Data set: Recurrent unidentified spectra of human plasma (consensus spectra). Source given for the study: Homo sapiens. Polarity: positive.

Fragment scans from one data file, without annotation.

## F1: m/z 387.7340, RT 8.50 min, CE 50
	m=83.0492 i=3
	m=101.0597 i=4
	m=110.0965 i=12
	m=111.0440 i=3
	m=118.0862 i=8
	m=126.0913 i=4
	m=135.1128 i=4
	m=153.1023 i=11
	m=154.0863 i=100
	m=155.0895 i=7
	m=171.1128 i=9
	m=172.0968 i=9
	m=196.1445 i=8
	m=197.1285 i=51
	m=198.1320 i=5
	m=270.1812 i=5
	m=288.1918 i=3
	m=331.2339 i=4

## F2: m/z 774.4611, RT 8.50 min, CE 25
	m=154.0861 i=14
	m=171.1124 i=2
	m=172.0965 i=2
	m=184.0732 i=4
	m=324.1920 i=3
	m=342.2020 i=100
	m=343.2054 i=8
	m=433.2654 i=78
	m=434.2690 i=7
	m=774.4602 i=13

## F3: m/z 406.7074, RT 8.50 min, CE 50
	m=101.0597 i=7
	m=153.1022 i=21
	m=154.0862 i=100
	m=155.0895 i=7
	m=157.0808 i=6
	m=171.1127 i=14
	m=172.0968 i=14
	m=185.0940 i=14
	m=196.1444 i=10
	m=197.1286 i=11
	m=212.0993 i=15
	m=227.0702 i=14
	m=228.0543 i=6
	m=248.1337 i=7
	m=249.1175 i=10
	m=270.1468 i=8
	m=337.1068 i=10
	m=380.1495 i=10

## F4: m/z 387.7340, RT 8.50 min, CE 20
	m=154.0862 i=3
	m=171.1128 i=6
	m=172.0969 i=3
	m=189.1234 i=2
	m=243.1617 i=5
	m=251.1733 i=3
	m=306.1918 i=46
	m=306.6934 i=13
	m=314.7053 i=4
	m=315.1970 i=100
	m=315.6984 i=30
	m=316.1997 i=5
	m=323.7101 i=7
	m=342.2022 i=6
	m=369.7234 i=6
	m=378.7287 i=21
	m=379.2303 i=8
	m=387.7339 i=8

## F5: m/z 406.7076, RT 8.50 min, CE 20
	m=172.0966 i=1
	m=342.6834 i=1
	m=406.7074 i=100

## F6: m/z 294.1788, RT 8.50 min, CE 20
	m=90.9767 i=1
	m=252.0179 i=1
	m=270.0286 i=1
	m=277.2164 i=1
	m=294.1787 i=100

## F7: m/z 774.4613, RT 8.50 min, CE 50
	m=82.0651 i=3
	m=110.0600 i=3
	m=110.0964 i=3
	m=118.0863 i=2
	m=126.0914 i=3
	m=136.0756 i=4
	m=153.1022 i=5
	m=154.0861 i=100
	m=155.0894 i=4
	m=171.1127 i=4
	m=172.0968 i=11
	m=196.1444 i=10
	m=197.1284 i=6
	m=324.1917 i=3
	m=342.2021 i=2

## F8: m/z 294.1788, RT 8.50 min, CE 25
	m=90.9767 i=1
	m=252.0176 i=1
	m=294.1787 i=100

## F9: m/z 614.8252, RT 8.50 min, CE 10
	m=614.8247 i=100
	m=614.9917 i=1

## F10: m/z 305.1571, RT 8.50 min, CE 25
	m=305.1570 i=100

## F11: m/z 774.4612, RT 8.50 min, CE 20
	m=154.0859 i=5
	m=184.0732 i=4
	m=342.2023 i=70
	m=343.2052 i=5
	m=433.2656 i=100
	m=434.2685 i=8
	m=774.4609 i=66

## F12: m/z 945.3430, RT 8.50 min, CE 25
	m=72.0809 i=44
	m=230.0771 i=45
	m=240.1343 i=66
	m=241.0819 i=29
	m=244.0928 i=60
	m=268.1291 i=80
	m=327.0935 i=26
	m=337.1507 i=27
	m=345.1039 i=48
	m=373.1352 i=25
	m=382.1720 i=59
	m=383.1545 i=53
	m=480.1721 i=46
	m=497.1990 i=100
	m=498.1816 i=40
	m=594.2146 i=25
	m=612.2256 i=38
	m=741.2699 i=60

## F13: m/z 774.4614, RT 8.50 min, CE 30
	m=154.0861 i=43
	m=171.1127 i=4
	m=172.0968 i=6
	m=189.1232 i=5
	m=324.1915 i=7
	m=342.2021 i=100
	m=343.2054 i=8
	m=415.2549 i=2
	m=416.2382 i=3
	m=433.2654 i=42
	m=434.2685 i=4
	m=774.4595 i=2

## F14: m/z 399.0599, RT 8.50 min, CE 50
	m=56.9648 i=54
	m=86.0964 i=20
	m=95.0855 i=9
	m=110.0712 i=10
	m=124.9997 i=9
	m=149.0121 i=8
	m=164.9858 i=22
	m=167.0014 i=30
	m=181.0172 i=10
	m=182.9964 i=48
	m=184.0732 i=22
	m=185.0120 i=100
	m=197.0120 i=14
	m=199.0276 i=41
	m=203.0225 i=20
	m=217.0383 i=9
	m=241.0381 i=37
	m=259.0487 i=9

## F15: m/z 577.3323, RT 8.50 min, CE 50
	m=55.0540 i=5
	m=57.0697 i=5
	m=67.0542 i=10
	m=69.0697 i=6
	m=81.0698 i=10
	m=95.0854 i=9
	m=153.1017 i=5
	m=154.0862 i=52
	m=155.0895 i=5
	m=171.1125 i=5
	m=172.0965 i=8
	m=196.1444 i=5
	m=197.1283 i=11
	m=320.1582 i=6
	m=363.2000 i=7
	m=406.2426 i=10
	m=559.3223 i=16
	m=577.3322 i=100

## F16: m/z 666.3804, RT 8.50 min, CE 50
	m=154.0862 i=33
	m=172.0966 i=4
	m=193.0946 i=4
	m=194.0786 i=5
	m=197.1285 i=7
	m=212.0893 i=15
	m=237.1208 i=4
	m=254.1475 i=4
	m=307.1740 i=20
	m=320.1943 i=5
	m=364.1841 i=100
	m=365.1874 i=8
	m=381.2106 i=7
	m=382.1943 i=6
	m=407.2274 i=8
	m=459.2691 i=4
	m=477.2794 i=22
	m=666.3806 i=9

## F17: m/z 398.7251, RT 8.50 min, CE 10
	m=398.2277 i=3
	m=398.7248 i=100

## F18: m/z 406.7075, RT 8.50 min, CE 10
	m=405.9209 i=1
	m=406.1796 i=1
	m=406.2059 i=2
	m=406.7074 i=100
	m=406.9238 i=1

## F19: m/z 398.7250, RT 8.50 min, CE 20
	m=154.0861 i=6
	m=171.1126 i=3
	m=172.0967 i=6
	m=189.1234 i=1
	m=211.1056 i=2
	m=317.1828 i=3
	m=324.1924 i=1
	m=326.1879 i=19
	m=326.6886 i=4
	m=334.7017 i=4
	m=342.2023 i=19
	m=343.2056 i=3
	m=357.2043 i=1
	m=364.1841 i=6
	m=381.3156 i=2
	m=389.7203 i=8
	m=390.2206 i=4
	m=398.7246 i=100

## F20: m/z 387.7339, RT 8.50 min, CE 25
	m=154.0862 i=22
	m=171.1128 i=24
	m=172.0968 i=12
	m=189.1234 i=9
	m=197.1285 i=9
	m=221.1389 i=8
	m=243.1616 i=37
	m=251.1734 i=15
	m=288.1919 i=12
	m=306.1917 i=96
	m=306.6934 i=27
	m=314.7051 i=6
	m=315.1968 i=100
	m=315.6985 i=29
	m=323.7102 i=7
	m=324.1915 i=7
	m=342.2022 i=19
	m=378.7286 i=7

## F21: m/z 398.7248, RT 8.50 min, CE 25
	m=154.0862 i=63
	m=171.1126 i=23
	m=172.0968 i=33
	m=189.1231 i=10
	m=197.1282 i=10
	m=211.1051 i=13
	m=241.1349 i=8
	m=317.1825 i=20
	m=324.1911 i=11
	m=326.1876 i=100
	m=326.6894 i=33
	m=334.7008 i=16
	m=342.2021 i=85
	m=343.2057 i=11
	m=364.1841 i=21
	m=389.7193 i=20
	m=390.2199 i=8
	m=398.7240 i=88

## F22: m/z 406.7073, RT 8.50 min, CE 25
	m=153.1020 i=1
	m=154.0861 i=3
	m=171.1125 i=1
	m=172.0965 i=3
	m=249.1176 i=1
	m=290.1206 i=1
	m=333.6782 i=1
	m=334.1692 i=3
	m=334.6714 i=1
	m=342.2019 i=1
	m=342.6835 i=8
	m=343.1851 i=2
	m=406.7072 i=100

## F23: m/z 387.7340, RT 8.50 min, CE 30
	m=154.0862 i=97
	m=171.1128 i=53
	m=172.0968 i=32
	m=189.1234 i=15
	m=197.1285 i=35
	m=221.1390 i=22
	m=242.1682 i=14
	m=243.1616 i=100
	m=251.1734 i=25
	m=288.1920 i=26
	m=306.1919 i=71
	m=306.6936 i=20
	m=314.2075 i=15
	m=315.1965 i=35
	m=315.6986 i=10
	m=324.1919 i=19
	m=331.2340 i=19
	m=342.2023 i=34

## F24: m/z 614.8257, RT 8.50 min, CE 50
	m=84.0418 i=53
	m=84.0782 i=35
	m=86.0938 i=100
	m=87.0526 i=36
	m=88.0367 i=16
	m=101.0684 i=30
	m=110.0687 i=48
	m=120.0783 i=60
	m=127.0478 i=15
	m=129.0998 i=35
	m=133.0584 i=43
	m=144.0744 i=18
	m=172.0695 i=24
	m=180.1109 i=12
	m=209.1012 i=15
	m=225.0962 i=29
	m=296.1338 i=29
	m=319.1384 i=13

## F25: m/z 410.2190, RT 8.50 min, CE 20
	m=84.0427 i=6
	m=86.0949 i=56
	m=87.0537 i=27
	m=88.0377 i=35
	m=101.0695 i=13
	m=120.0793 i=5
	m=133.0594 i=100
	m=172.0704 i=7
	m=229.1173 i=8
	m=246.1437 i=6
	m=319.1397 i=7
	m=319.1744 i=6
	m=364.1909 i=8
	m=368.9783 i=5
	m=369.1961 i=6
	m=371.6847 i=9
	m=387.2058 i=7
	m=392.8155 i=5

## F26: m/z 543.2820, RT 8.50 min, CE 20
	m=86.0941 i=1
	m=372.1762 i=3
	m=386.7057 i=1
	m=414.7215 i=1
	m=428.7187 i=4
	m=429.2192 i=2
	m=443.2477 i=1
	m=492.7480 i=4
	m=493.2499 i=2
	m=494.5909 i=1
	m=504.9388 i=1
	m=505.2726 i=1
	m=531.2629 i=2
	m=537.2772 i=2
	m=537.6065 i=9
	m=537.9403 i=7
	m=538.2753 i=3
	m=543.2810 i=100

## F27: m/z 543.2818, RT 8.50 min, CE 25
	m=86.0945 i=12
	m=101.0689 i=6
	m=120.0788 i=7
	m=336.6574 i=10
	m=372.1763 i=26
	m=372.6776 i=9
	m=414.7211 i=7
	m=428.7183 i=13
	m=492.7475 i=20
	m=493.2491 i=9
	m=504.9382 i=6
	m=531.2632 i=15
	m=532.2651 i=7
	m=537.2763 i=8
	m=537.6065 i=31
	m=537.9404 i=27
	m=538.2743 i=10
	m=543.2811 i=100

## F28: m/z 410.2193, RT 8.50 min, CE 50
	m=70.0271 i=18
	m=74.0221 i=16
	m=80.9463 i=9
	m=84.0428 i=63
	m=84.0792 i=25
	m=86.0949 i=100
	m=87.0537 i=52
	m=88.0377 i=37
	m=101.0694 i=17
	m=110.0698 i=38
	m=120.0794 i=45
	m=127.0488 i=8
	m=129.1008 i=19
	m=133.0594 i=35
	m=172.0704 i=11
	m=209.1022 i=8
	m=225.0973 i=19
	m=296.1348 i=14

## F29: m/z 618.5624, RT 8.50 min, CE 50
	m=60.0441 i=18
	m=70.0648 i=100
	m=74.0598 i=26
	m=84.0441 i=39
	m=84.0805 i=64
	m=86.0961 i=18
	m=101.0706 i=9
	m=102.0547 i=14
	m=106.0496 i=21
	m=119.0812 i=20
	m=129.1020 i=62
	m=195.0761 i=11
	m=216.1341 i=8
	m=222.1234 i=8
	m=230.1134 i=17
	m=240.0976 i=9
	m=240.1340 i=20
	m=264.2683 i=9

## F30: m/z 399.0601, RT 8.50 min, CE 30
	m=104.1071 i=3
	m=167.0015 i=3
	m=182.9965 i=3
	m=184.0733 i=16
	m=185.0121 i=8
	m=199.0277 i=7
	m=217.0381 i=2
	m=222.9913 i=3
	m=223.0276 i=11
	m=241.0018 i=5
	m=241.0383 i=100
	m=242.0417 i=5
	m=259.0488 i=24
	m=269.0330 i=3
	m=283.0489 i=5
	m=311.0439 i=2
	m=335.1169 i=3
	m=353.1271 i=4

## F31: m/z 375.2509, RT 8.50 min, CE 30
	m=72.0794 i=4
	m=80.9463 i=3
	m=177.0488 i=12
	m=203.9022 i=6
	m=220.9051 i=4
	m=221.9126 i=5
	m=232.0840 i=3
	m=232.9278 i=4
	m=238.9154 i=4
	m=250.9377 i=2
	m=254.8878 i=3
	m=256.8879 i=3
	m=264.8720 i=3
	m=282.8827 i=2
	m=306.9783 i=2
	m=333.8514 i=3
	m=335.1671 i=5
	m=375.2505 i=100

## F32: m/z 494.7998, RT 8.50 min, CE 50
	m=82.0649 i=3
	m=110.0599 i=3
	m=110.0964 i=4
	m=126.0912 i=3
	m=153.1022 i=7
	m=154.0861 i=100
	m=155.0895 i=7
	m=171.1128 i=7
	m=172.0967 i=46
	m=173.1000 i=3
	m=196.1443 i=8
	m=197.1284 i=20
	m=215.1389 i=8
	m=245.1495 i=3
	m=288.1920 i=2

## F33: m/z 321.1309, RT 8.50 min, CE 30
	m=105.0336 i=43
	m=154.0862 i=28
	m=163.0277 i=13
	m=163.0808 i=7
	m=172.0967 i=14
	m=176.0888 i=9
	m=185.0942 i=7
	m=189.0435 i=26
	m=194.0994 i=13
	m=197.1282 i=5
	m=207.0541 i=25
	m=233.0697 i=67
	m=249.1179 i=7
	m=251.0801 i=13
	m=258.1233 i=15
	m=277.0958 i=48
	m=303.1409 i=6
	m=321.1314 i=100

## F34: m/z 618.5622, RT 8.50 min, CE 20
	m=60.0439 i=7
	m=70.0647 i=19
	m=86.0958 i=6
	m=106.0495 i=36
	m=217.0817 i=6
	m=230.1128 i=12
	m=335.6789 i=7
	m=341.1631 i=51
	m=341.6647 i=14
	m=349.6766 i=64
	m=350.1780 i=21
	m=383.7082 i=6
	m=392.2212 i=100
	m=392.7228 i=38
	m=393.2247 i=8
	m=397.7055 i=6
	m=406.2183 i=24
	m=406.7204 i=9

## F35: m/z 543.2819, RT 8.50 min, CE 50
	m=70.0264 i=28
	m=70.0628 i=18
	m=80.9457 i=12
	m=84.0422 i=40
	m=84.0786 i=34
	m=86.0943 i=82
	m=101.0688 i=21
	m=110.0692 i=65
	m=120.0787 i=100
	m=129.1002 i=52
	m=145.0588 i=15
	m=164.0801 i=11
	m=176.1164 i=11
	m=177.1003 i=13
	m=197.1269 i=12
	m=225.0966 i=26
	m=286.1499 i=13
	m=296.1343 i=17

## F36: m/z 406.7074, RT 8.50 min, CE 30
	m=153.1020 i=3
	m=154.0862 i=11
	m=171.1126 i=4
	m=172.0968 i=6
	m=249.1176 i=9
	m=270.1468 i=2
	m=333.6783 i=7
	m=334.1696 i=16
	m=334.6716 i=5
	m=337.1069 i=2
	m=342.2021 i=5
	m=342.6837 i=34
	m=343.1857 i=9
	m=343.6850 i=2
	m=380.1484 i=2
	m=389.1795 i=2
	m=397.7020 i=3
	m=406.7074 i=100

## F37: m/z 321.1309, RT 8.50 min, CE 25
	m=105.0335 i=4
	m=154.0862 i=3
	m=172.0969 i=2
	m=189.0435 i=3
	m=197.1291 i=1
	m=207.0541 i=2
	m=215.0890 i=1
	m=233.0695 i=10
	m=249.1183 i=1
	m=251.0798 i=2
	m=256.8420 i=1
	m=258.1232 i=4
	m=259.0851 i=1
	m=277.0957 i=12
	m=321.1313 i=100

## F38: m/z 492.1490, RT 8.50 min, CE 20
	m=86.0967 i=3
	m=215.1387 i=3
	m=236.2372 i=3
	m=266.9588 i=12
	m=279.1340 i=100
	m=379.0837 i=4
	m=383.1558 i=2
	m=474.4661 i=5
	m=475.2554 i=2
	m=483.1428 i=3
	m=492.1483 i=65

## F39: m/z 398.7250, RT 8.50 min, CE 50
	m=82.0651 i=3
	m=101.0596 i=2
	m=110.0601 i=3
	m=110.0965 i=4
	m=111.0439 i=2
	m=118.0862 i=3
	m=126.0913 i=3
	m=136.0756 i=2
	m=153.1021 i=8
	m=154.0862 i=100
	m=155.0897 i=7
	m=171.1127 i=8
	m=172.0968 i=13
	m=196.1444 i=10
	m=197.1284 i=13
	m=324.1921 i=4
	m=327.1996 i=4
	m=342.2022 i=5

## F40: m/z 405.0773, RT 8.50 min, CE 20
	m=80.9478 i=3
	m=82.9449 i=1
	m=86.0966 i=1
	m=116.9925 i=1
	m=135.0028 i=2
	m=221.0033 i=12
	m=229.0449 i=19
	m=275.9244 i=1
	m=322.8679 i=2
	m=335.1166 i=2
	m=341.2369 i=2
	m=353.1270 i=3
	m=363.9418 i=1
	m=381.9502 i=4
	m=387.0659 i=1
	m=405.0768 i=100

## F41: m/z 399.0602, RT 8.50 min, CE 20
	m=104.1072 i=3
	m=184.0734 i=16
	m=223.0269 i=10
	m=223.0371 i=3
	m=241.0383 i=100
	m=242.0419 i=6
	m=259.0489 i=23
	m=269.0331 i=8
	m=283.0489 i=30
	m=295.0486 i=5
	m=297.0283 i=4
	m=309.0280 i=14
	m=311.0437 i=16
	m=319.0489 i=4
	m=335.0440 i=3
	m=335.1165 i=9
	m=339.0385 i=13
	m=353.1269 i=15

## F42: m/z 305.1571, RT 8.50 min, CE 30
	m=305.1570 i=100

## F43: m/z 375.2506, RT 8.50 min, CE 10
	m=245.9237 i=1
	m=284.8902 i=2
	m=289.9504 i=1
	m=334.1584 i=3
	m=334.9484 i=1
	m=335.1660 i=2
	m=352.9247 i=1
	m=375.2502 i=100

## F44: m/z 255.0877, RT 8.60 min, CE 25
	m=195.0877 i=5
	m=201.0715 i=3
	m=204.0626 i=2
	m=214.0609 i=4
	m=223.0664 i=8
	m=232.0717 i=100
	m=241.0770 i=9

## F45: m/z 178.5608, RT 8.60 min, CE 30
	m=56.9649 i=83
	m=74.9754 i=55
	m=92.9860 i=72
	m=107.0226 i=31
	m=110.0714 i=6
	m=110.9967 i=9
	m=111.0554 i=18
	m=113.0367 i=14
	m=114.9717 i=12
	m=116.0280 i=36
	m=118.0289 i=31
	m=126.0264 i=9
	m=127.0342 i=19
	m=135.0317 i=100
	m=138.0664 i=9
	m=144.0370 i=79
	m=149.0824 i=20
	m=151.0980 i=15

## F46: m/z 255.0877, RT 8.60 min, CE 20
	m=214.0611 i=3
	m=223.0665 i=8
	m=232.0718 i=100
	m=241.0771 i=4

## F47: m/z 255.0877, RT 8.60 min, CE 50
	m=56.9646 i=36
	m=84.9596 i=13
	m=97.0759 i=9
	m=110.0711 i=13
	m=111.0552 i=12
	m=113.0365 i=11
	m=118.0286 i=19
	m=127.0339 i=40
	m=135.0314 i=28
	m=138.0661 i=28
	m=144.0367 i=100
	m=149.0821 i=27
	m=151.0977 i=9
	m=157.0395 i=14
	m=166.0449 i=63
	m=194.0799 i=22
	m=195.0878 i=19
	m=212.0343 i=11

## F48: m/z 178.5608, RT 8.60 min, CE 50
	m=55.9344 i=4
	m=56.0495 i=4
	m=56.9648 i=100
	m=74.9754 i=7
	m=84.0444 i=4
	m=93.0154 i=5
	m=97.9914 i=9
	m=102.0206 i=7
	m=107.9757 i=4
	m=110.0713 i=10
	m=111.0554 i=54
	m=116.0279 i=6
	m=125.9863 i=7
	m=127.0341 i=3
	m=140.0020 i=9
	m=143.9969 i=7
	m=149.0823 i=9
	m=158.0126 i=9

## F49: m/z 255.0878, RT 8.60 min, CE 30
	m=84.9596 i=2
	m=138.0661 i=4
	m=144.0367 i=9
	m=149.0821 i=4
	m=151.0978 i=2
	m=166.0449 i=9
	m=194.0799 i=8
	m=195.0574 i=7
	m=195.0877 i=17
	m=201.0715 i=8
	m=204.0626 i=8
	m=210.0768 i=4
	m=214.0609 i=4
	m=223.0664 i=11
	m=232.0718 i=100
	m=232.9283 i=2
	m=241.0771 i=9
	m=251.0452 i=2

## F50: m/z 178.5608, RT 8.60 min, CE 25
	m=56.9648 i=44
	m=74.9754 i=43
	m=92.9860 i=66
	m=107.0226 i=9
	m=110.9966 i=12
	m=113.0367 i=7
	m=114.9716 i=8
	m=116.0280 i=16
	m=118.0288 i=19
	m=122.0419 i=4
	m=126.0263 i=7
	m=127.0341 i=21
	m=135.0316 i=73
	m=144.0369 i=100
	m=149.0823 i=6
	m=151.0980 i=8
	m=153.0422 i=9
	m=156.0469 i=4

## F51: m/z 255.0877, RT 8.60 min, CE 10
	m=214.0609 i=3
	m=223.0663 i=5
	m=232.0716 i=100
	m=241.0770 i=11
	m=244.0811 i=10
	m=255.0874 i=2

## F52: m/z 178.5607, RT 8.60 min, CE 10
	m=56.9647 i=2
	m=74.9754 i=3
	m=92.9859 i=4
	m=97.9914 i=2
	m=118.0288 i=4
	m=135.0316 i=11
	m=137.9875 i=4
	m=144.0369 i=6
	m=147.0415 i=5
	m=155.9748 i=5
	m=156.0464 i=49
	m=157.0395 i=3
	m=158.0476 i=11
	m=165.0520 i=6
	m=166.0450 i=6
	m=167.0529 i=100
	m=176.0582 i=3

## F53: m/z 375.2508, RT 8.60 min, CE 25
	m=72.0795 i=2
	m=80.9467 i=2
	m=82.9436 i=1
	m=90.9752 i=1
	m=132.9859 i=1
	m=135.0016 i=1
	m=177.0490 i=4
	m=203.9020 i=1
	m=221.9125 i=1
	m=230.9159 i=1
	m=232.9275 i=1
	m=245.9241 i=2
	m=280.9912 i=1
	m=292.9262 i=1
	m=333.8516 i=1
	m=334.1582 i=1
	m=335.1665 i=1
	m=375.2505 i=100

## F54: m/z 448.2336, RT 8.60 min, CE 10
	m=86.0961 i=2
	m=87.0544 i=11
	m=133.0601 i=75
	m=134.0635 i=2
	m=230.0763 i=7
	m=247.1029 i=8
	m=343.1605 i=3
	m=404.2155 i=6
	m=404.8802 i=2
	m=431.2078 i=2
	m=436.8832 i=17
	m=437.2170 i=11
	m=442.2299 i=26
	m=442.8925 i=63
	m=443.2266 i=23
	m=448.2332 i=100

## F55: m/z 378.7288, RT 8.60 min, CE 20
	m=154.0863 i=6
	m=171.1128 i=13
	m=172.0968 i=12
	m=230.1442 i=2
	m=269.1731 i=2
	m=297.1864 i=10
	m=297.6889 i=2
	m=306.1917 i=100
	m=306.6939 i=27
	m=307.1952 i=3
	m=314.7050 i=4
	m=315.1966 i=17
	m=315.6983 i=4
	m=360.7179 i=2
	m=369.7234 i=19
	m=370.2248 i=7
	m=378.7286 i=28

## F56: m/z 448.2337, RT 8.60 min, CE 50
	m=70.0281 i=32
	m=74.0231 i=10
	m=84.0438 i=61
	m=84.0802 i=24
	m=86.0959 i=100
	m=87.0547 i=60
	m=88.0387 i=25
	m=101.0704 i=18
	m=110.0707 i=42
	m=120.0802 i=46
	m=129.1017 i=21
	m=133.0602 i=27
	m=144.0762 i=10
	m=172.0712 i=12
	m=197.1280 i=8
	m=209.1029 i=9
	m=225.0979 i=19
	m=296.1352 i=15

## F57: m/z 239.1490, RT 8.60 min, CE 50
	m=55.0541 i=11
	m=55.9343 i=14
	m=56.9647 i=100
	m=67.0541 i=8
	m=70.9577 i=8
	m=72.9370 i=13
	m=84.9596 i=41
	m=89.0596 i=80
	m=90.9476 i=17
	m=98.9752 i=9
	m=102.9701 i=11
	m=110.0712 i=20
	m=116.9858 i=10
	m=134.9964 i=9
	m=138.0661 i=82
	m=146.9964 i=9
	m=194.0123 i=17
	m=195.0876 i=44

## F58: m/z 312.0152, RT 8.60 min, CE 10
	m=194.0798 i=100
	m=195.0833 i=4
	m=230.8897 i=4
	m=248.9004 i=15
	m=266.9108 i=7
	m=271.9163 i=2
	m=288.9280 i=8
	m=295.0125 i=2
	m=312.0149 i=30

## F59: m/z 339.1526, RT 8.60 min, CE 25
	m=211.1052 i=8
	m=315.8862 i=1
	m=339.1526 i=100

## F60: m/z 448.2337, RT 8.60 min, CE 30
	m=70.0280 i=17
	m=84.0437 i=28
	m=86.0958 i=100
	m=87.0546 i=59
	m=88.0386 i=22
	m=101.0703 i=28
	m=120.0802 i=18
	m=133.0601 i=66
	m=172.0711 i=15
	m=230.0767 i=9
	m=319.1399 i=10
	m=336.1664 i=17
	m=357.6872 i=11
	m=371.6850 i=26
	m=372.1862 i=9
	m=414.2297 i=9
	m=428.2270 i=13
	m=436.7404 i=11
